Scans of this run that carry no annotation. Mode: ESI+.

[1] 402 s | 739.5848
mz,intensity
308.148,100
244.133,26
262.143,26
551.501,25
216.138,23
290.138,20
309.152,19
234.149,18
280.155,14
326.164,11
174.130,10
95.086,8
272.132,8
218.157,8
217.124,6

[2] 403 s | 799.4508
mz,intensity
731.460,100
732.463,48
156.964,16
475.217,10
117.092,9
733.482,8
325.217,8
301.216,7
453.245,7
102.068,5
89.060,4

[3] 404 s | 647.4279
mz,intensity
647.430,100
535.297,56
591.361,48
479.235,37
423.171,26
536.302,26
592.364,20
367.115,16
480.246,13
587.433,5
347.181,5
424.179,5
286.145,4
211.063,4
147.119,3
90.978,3
438.363,3
450.418,3
162.999,3
234.997,3
330.817,3
247.721,3

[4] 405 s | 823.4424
mz,intensity
755.459,100
756.463,64
757.473,34
156.966,29
325.212,25
475.219,22
453.246,15
117.092,13
196.997,10
101.072,6
124.939,6
476.228,4
190.121,4

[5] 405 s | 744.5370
mz,intensity
195.003,100
744.534,28
551.516,10
89.061,8
117.092,4

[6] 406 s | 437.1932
mz,intensity
437.193,100
89.061,11
303.125,5
133.087,5
90.977,3
361.281,3
277.261,3
420.227,3

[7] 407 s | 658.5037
mz,intensity
658.502,100
546.377,24
547.378,9
434.250,9
227.092,8
322.134,2
416.247,2
435.257,2
89.061,1
388.366,1
133.087,1
283.960,1
238.825,1
90.989,1

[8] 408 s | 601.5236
mz,intensity
601.526,100
95.086,7
557.511,6
81.070,5
129.989,5
449.445,4
156.044,3
93.070,3
168.156,3

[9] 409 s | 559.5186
mz,intensity
559.516,100
169.050,34
187.062,5
91.924,5

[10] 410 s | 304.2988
mz,intensity
304.299,100
91.054,49
212.237,28
213.241,6
129.989,5
92.059,4

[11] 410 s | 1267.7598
mz,intensity
219.174,100
1199.779,45
1200.780,43
220.181,13
1201.791,12

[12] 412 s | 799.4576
mz,intensity
731.460,100
732.463,55
156.964,27
475.218,17
301.216,14
453.245,11
102.068,9
117.092,9
325.216,8
124.082,8
733.473,5
196.997,5
80.055,5
124.939,5
451.227,4

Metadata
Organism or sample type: Zea mays with Bacillus subtilis
Acquired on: Q-Exactive
Study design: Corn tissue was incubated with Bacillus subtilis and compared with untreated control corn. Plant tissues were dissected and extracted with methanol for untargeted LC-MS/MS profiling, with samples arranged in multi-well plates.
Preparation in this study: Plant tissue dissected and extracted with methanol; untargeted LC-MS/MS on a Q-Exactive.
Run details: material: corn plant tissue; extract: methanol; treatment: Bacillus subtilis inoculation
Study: Corn-Bacillus Interaction V
Repository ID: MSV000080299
